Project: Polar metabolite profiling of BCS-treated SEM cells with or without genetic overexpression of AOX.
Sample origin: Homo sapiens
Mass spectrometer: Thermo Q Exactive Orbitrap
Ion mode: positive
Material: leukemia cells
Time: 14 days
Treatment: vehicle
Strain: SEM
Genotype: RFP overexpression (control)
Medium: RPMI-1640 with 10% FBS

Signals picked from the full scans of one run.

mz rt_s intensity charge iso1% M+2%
138.122 362 1.4e5 - - -
323.143 362 1.1e5 - - -
363.170 362 1.0e5 - - -
168.089 362 1.0e5 - - -
219.056 362 9.0e4 - - -
356.153 362 8.7e4 - - -
319.080 362 8.2e4 - - -
188.055 362 8.2e4 - - -
207.123 362 6.3e4 - - -
394.168 362 6.2e4 - - -
245.193 362 5.8e4 - - -
384.293 362 5.7e4 - - -
505.111 362 5.6e4 - - -
215.066 362 5.6e4 - - -
242.086 362 5.4e4 - - -
186.095 362 5.1e4 - - -
154.049 362 5.1e4 - - -
611.178 362 5.0e4 - - -
195.137 362 4.4e4 - - -
123.116 362 4.3e4 - - -
134.117 363 2.4e5 - - -
91.107 363 1.7e5 - - -
172.116 363 1.6e5 - - -
194.084 363 1.6e5 - - -
261.155 363 1.2e5 - - -
74.086 363 1.1e5 - - -
852.877 363 7.5e4 - - -
247.087 363 7.3e4 - - -
304.149 363 6.9e4 - - -
332.146 363 6.4e4 - - -
279.092 363 6.2e4 - - -
336.324 363 6.1e4 - - -
196.126 363 5.7e4 - - -
434.332 363 5.6e4 - - -
207.158 363 5.5e4 - - -
198.112 363 5.3e4 - - -
156.138 363 4.9e4 - - -
758.210 363 4.4e4 - - -
168.138 363 4.3e4 - - -
80.049 364 9.8e4 - - -
371.313 364 7.8e4 - - -
452.320 364 7.6e4 - - -
198.185 364 6.4e4 - - -
457.301 364 6.1e4 - - -
252.049 364 6.0e4 - - -
137.112 364 6.0e4 - - -
684.194 364 5.5e4 - - -
438.376 364 5.5e4 - - -
141.091 364 5.1e4 - - -
203.062 364 5.0e4 - - -
283.174 364 4.8e4 - - -
87.093 364 4.4e4 - - -
296.130 366 3.0e5 1 18 -
132.096 366 2.8e5 - - -
118.082 366 2.6e5 - - -
83.060 366 2.6e5 - - -
132.097 366 2.2e5 - - -
210.060 366 2.0e5 - - -
118.092 366 1.3e5 - - -
338.087 366 1.1e5 - - -
118.120 366 9.9e4 - - -
173.128 366 9.6e4 - - -
190.049 366 9.3e4 - - -
294.081 366 9.3e4 - - -
132.142 366 7.6e4 - - -
115.075 366 7.5e4 - - -
270.102 366 6.6e4 - - -
838.901 366 6.0e4 - - -
272.185 366 5.4e4 - - -
151.111 366 5.4e4 - - -
100.112 367 6.7e5 1 8 -
132.107 367 2.5e5 - - -
320.076 367 1.9e5 - - -
90.066 367 1.5e5 - - -
610.177 367 1.0e5 - - -
415.026 367 9.4e4 - - -
410.071 367 8.7e4 - - -
249.184 367 6.8e4 - - -
794.539 367 6.3e4 - - -
268.172 367 6.1e4 - - -
156.029 367 5.8e4 - - -
95.060 367 4.8e4 - - -
94.065 367 4.5e4 - - -
157.169 369 1.5e5 - - -
192.138 369 1.4e5 - - -
155.053 369 1.3e5 - - -
196.060 369 1.2e5 - - -
377.248 369 1.2e5 - - -
124.039 369 1.2e5 - - -
83.085 369 5.4e4 - - -
90.055 370 2.8e5 - - -
132.108 370 1.5e5 - - -
185.164 370 1.1e5 - - -
256.175 370 8.4e4 - - -
294.114 370 5.8e4 - - -
433.037 370 5.2e4 - - -
302.066 370 4.9e4 - - -
145.985 370 4.6e4 - - -
153.065 370 4.4e4 - - -
144.138 372 1.4e5 - - -
116.107 372 4.3e4 - - -
258.169 372 4.2e4 - - -
233.076 373 3.8e5 - - -
202.180 373 1.1e5 - - -
343.293 373 4.8e4 - - -
283.189 373 4.6e4 - - -
396.964 373 4.4e4 - - -
295.056 373 4.0e4 - - -
216.086 375 1.7e5 - - -
72.044 375 1.6e5 - - -
228.231 375 6.7e4 - - -
203.081 375 6.2e4 - - -
160.060 375 4.5e4 - - -
180.101 375 4.4e4 - - -
138.076 376 3.4e5 - - -
156.064 376 9.8e4 - - -
188.128 376 7.2e4 - - -
137.065 376 5.9e4 - - -
300.063 376 5.1e4 - - -
104.059 376 5.0e4 - - -
782.950 376 4.8e4 - - -
311.184 376 4.2e4 - - -
160.017 378 2.4e5 - - -
221.112 378 7.3e4 - - -
274.273 379 7.8e4 - - -
239.086 379 6.2e4 - - -
150.063 379 5.9e4 - - -
333.211 379 5.4e4 - - -
445.380 379 4.7e4 - - -
230.138 379 4.3e4 - - -
85.028 379 4.0e4 - - -
203.102 381 6.6e5 1 11 -
103.058 381 3.7e5 - - -
162.112 381 8.6e4 - - -
342.058 381 7.6e4 - - -
102.051 381 6.9e4 - - -
163.107 381 4.9e4 - - -
120.061 381 4.6e4 - - -
143.081 382 2.3e5 - - -
144.080 382 1.3e5 - - -
132.080 382 1.2e5 - - -
108.060 382 5.8e4 - - -
227.078 382 5.6e4 - - -
237.195 382 5.4e4 - - -
805.938 382 5.3e4 - - -
267.194 382 4.9e4 - - -
117.057 382 4.8e4 - - -
326.252 382 4.6e4 - - -
277.199 382 4.5e4 - - -
137.071 382 4.3e4 - - -
94.065 382 4.3e4 - - -
140.044 384 4.4e5 - - -
119.081 384 3.3e5 - - -
157.071 384 2.5e5 - - -
146.060 384 2.4e5 - - -
159.091 384 1.8e5 - - -
107.065 384 1.6e5 - - -
118.065 384 1.4e5 - - -
221.091 384 8.6e4 - - -
184.108 384 8.5e4 - - -
172.067 384 7.5e4 - - -
102.058 384 6.7e4 - - -
157.064 384 6.2e4 - - -
648.456 384 6.1e4 - - -
820.909 384 6.0e4 - - -
130.065 384 6.0e4 - - -
143.072 384 4.7e4 - - -
103.131 384 4.6e4 - - -
198.076 384 4.4e4 - - -
134.031 384 4.4e4 - - -
155.075 385 2.0e5 - - -
151.057 385 8.4e4 - - -
170.060 385 6.9e4 - - -
722.503 385 6.3e4 - - -
73.064 385 5.6e4 - - -
91.039 385 5.0e4 - - -
327.076 385 4.3e4 - - -
137.045 387 4.2e5 - - -
222.096 387 2.3e5 - - -
804.936 387 1.4e5 - - -
158.076 387 1.2e5 - - -
156.080 387 8.7e4 - - -
111.059 387 7.8e4 - - -
157.078 387 7.7e4 - - -
124.023 387 4.8e4 - - -
506.255 387 4.7e4 - - -
308.116 387 4.6e4 - - -
270.102 387 4.1e4 - - -
194.128 388 6.7e5 1 11 -
156.066 388 2.2e5 - - -
150.053 388 7.6e4 - - -
139.049 388 7.3e4 - - -
200.128 388 7.2e4 - - -
210.123 388 4.8e4 - - -
188.128 388 4.5e4 - - -
424.943 388 4.4e4 - - -
806.933 388 4.3e4 - - -
308.278 388 4.3e4 - - -
394.201 388 4.3e4 - - -
344.204 388 4.1e4 - - -
138.054 390 1.7e5 - - -
186.076 390 1.1e5 - - -
611.178 390 5.2e4 - - -
211.096 390 4.5e4 - - -
287.220 390 4.3e4 - - -
253.154 390 4.2e4 - - -
410.371 390 4.0e4 - - -
102.058 391 4.6e4 - - -
244.078 391 4.3e4 - - -
789.611 391 4.3e4 - - -
293.174 391 4.1e4 - - -
141.066 393 1.9e5 - - -
159.076 393 1.3e5 - - -
272.185 393 4.6e4 - - -
118.122 394 5.7e5 - - -
234.076 396 4.9e5 - - -
214.070 396 1.9e5 - - -
262.175 397 2.4e5 - - -
282.119 397 8.2e4 - - -
124.024 397 7.1e4 - - -
321.014 397 4.3e4 - - -
232.081 399 1.7e5 - - -
772.962 399 9.1e4 - - -
293.040 399 4.4e4 - - -
178.122 400 4.7e5 1 11 -
444.377 400 1.7e5 - - -
136.086 400 4.2e4 - - -
200.037 400 4.2e4 - - -
304.049 402 1.8e5 - - -
203.175 402 1.3e5 - - -
375.005 402 1.0e5 - - -
170.117 402 1.0e5 - - -
388.985 402 8.2e4 - - -
372.990 402 7.4e4 - - -
166.107 403 8.4e4 - - -
150.112 403 7.5e4 - - -
292.185 403 5.2e4 - - -
102.127 405 6.5e5 - - -
146.044 405 8.7e4 - - -
225.071 405 4.8e4 - - -
374.985 405 4.3e4 - - -
174.039 406 3.9e5 - - -
205.104 406 3.3e5 - - -
359.011 406 2.2e5 - - -
408.968 406 1.6e5 - - -
204.134 406 9.2e4 - - -
173.164 408 2.0e5 - - -
133.072 408 1.2e5 - - -
190.012 408 7.0e4 - - -
153.053 408 5.7e4 - - -
232.042 409 2.0e5 - - -
145.072 409 1.3e5 - - -
182.027 409 1.3e5 - - -
214.032 409 1.2e5 - - -
227.086 411 2.1e5 - - -
134.081 411 1.2e5 - - -
159.149 411 8.7e4 - - -
202.016 411 6.2e4 - - -
115.123 412 5.5e4 - - -
202.155 412 4.8e4 - - -
202.118 412 4.5e4 - - -
247.041 412 4.4e4 - - -
148.096 414 3.1e5 - - -
345.085 415 2.0e5 1 26 -
272.160 415 4.5e4 - - -
300.067 417 1.7e5 - - -
397.142 417 1.2e5 - - -
120.060 417 5.0e4 - - -
214.143 418 4.0e5 1 11 -
162.008 418 7.1e4 - - -
130.086 420 1.9e5 - - -
367.091 420 1.9e5 - - -
124.024 420 1.2e5 - - -
142.122 420 1.1e5 - - -
222.054 420 9.0e4 - - -
120.070 420 6.6e4 - - -
358.195 420 5.3e4 - - -
112.099 420 5.0e4 - - -
203.138 422 4.9e5 1 11 -
440.941 422 1.2e5 - - -
224.039 422 9.4e4 - - -
166.122 422 6.0e4 - - -
84.044 423 2.9e5 - - -
103.039 423 1.9e5 - - -
120.061 423 7.9e4 - - -
157.133 423 6.9e4 - - -
380.993 423 4.7e4 - - -
518.255 423 4.0e4 - - -
217.154 423 4.0e4 - - -
168.011 425 6.1e5 - - -
249.107 425 5.0e5 - - -
139.119 425 5.0e5 - - -
231.097 425 4.8e5 - - -
165.087 425 4.7e5 - - -
166.071 425 3.7e5 - - -
138.048 425 2.7e5 - - -
150.058 425 2.5e5 - - -
836.904 425 2.2e5 - - -
176.113 425 2.0e5 - - -
86.096 425 1.9e5 - - -
278.086 425 1.9e5 - - -
335.014 425 1.7e5 - - -
204.122 425 1.5e5 - - -
220.117 425 6.8e4 - - -
260.075 425 6.2e4 - - -
85.028 425 5.3e4 - - -
162.112 425 4.6e4 - - -
124.024 426 1.6e5 - - -
206.077 426 1.5e5 - - -
461.356 426 1.3e5 - - -
721.500 426 1.2e5 - - -
184.144 426 7.1e4 - - -
174.997 426 7.0e4 - - -
255.008 426 6.5e4 - - -
162.997 426 6.0e4 - - -
234.982 426 5.8e4 - - -
309.039 426 5.0e4 - - -
430.263 426 4.5e4 - - -
125.107 426 4.0e4 - - -
181.028 428 3.2e5 - - -
241.079 428 1.5e5 - - -
174.204 428 1.2e5 - - -
183.061 428 8.6e4 - - -
166.051 428 7.9e4 - - -
129.138 428 7.9e4 - - -
457.302 428 7.4e4 - - -
142.034 428 6.5e4 - - -
245.149 428 4.4e4 - - -
359.227 429 2.6e5 1 20 -
140.002 429 1.8e5 - - -
250.050 429 1.5e5 - - -
806.933 429 9.1e4 - - -
177.087 429 8.0e4 - - -
325.208 429 7.8e4 - - -
147.091 429 7.5e4 - - -
485.306 429 7.2e4 - - -
132.095 429 7.0e4 - - -
601.331 429 7.0e4 - - -
389.237 429 5.8e4 - - -
185.117 429 4.1e4 - - -
404.958 431 6.1e5 1 14 12
219.097 431 4.9e5 - - -
776.958 431 3.3e5 1 32 22
203.102 431 3.3e5 - - -
101.107 431 2.0e5 - - -
754.975 431 1.8e5 - - -
413.139 431 1.6e5 - - -
186.076 431 1.5e5 - - -
146.081 431 1.2e5 - - -
267.108 431 1.1e5 - - -
410.966 431 1.1e5 - - -
371.190 431 9.1e4 - - -
158.081 431 8.2e4 - - -
149.070 431 7.9e4 - - -
429.998 431 7.8e4 - - -
198.087 431 7.0e4 - - -
126.055 431 6.8e4 - - -
227.102 431 5.9e4 - - -
196.096 431 5.4e4 - - -
235.080 431 4.9e4 - - -
182.048 432 6.0e5 - - -
130.050 432 5.8e5 - - -
189.086 432 4.5e5 - - -
362.226 432 3.6e5 1 20 -
191.102 432 3.1e5 - - -
123.096 432 2.7e5 - - -
164.091 432 2.7e5 - - -
158.044 432 2.5e5 - - -
245.076 432 2.5e5 - - -
157.060 432 2.3e5 - - -
128.070 432 2.2e5 - - -
559.994 432 2.2e5 1 26 43
201.086 432 1.3e5 - - -
228.097 432 1.2e5 - - -
205.081 432 1.2e5 - - -
162.076 432 1.2e5 - - -
600.072 432 1.2e5 - - -
144.065 432 1.2e5 - - -
184.060 432 1.1e5 - - -
280.089 432 1.1e5 - - -
299.083 432 1.1e5 - - -
172.060 432 1.1e5 - - -
259.091 432 1.0e5 - - -
433.136 432 1.0e5 - - -
287.086 432 1.0e5 - - -
297.067 432 9.6e4 - - -
348.992 432 8.5e4 - - -
486.061 432 8.2e4 - - -
317.046 432 7.5e4 - - -
168.076 432 6.9e4 - - -
273.071 432 6.8e4 - - -
271.091 432 6.2e4 - - -
288.202 432 5.8e4 - - -
215.102 432 5.2e4 - - -
165.065 432 5.1e4 - - -
299.117 432 4.9e4 - - -
279.057 432 4.8e4 - - -
295.054 432 4.3e4 - - -
261.143 434 5.8e5 1 13 -
303.080 434 5.6e5 - - -
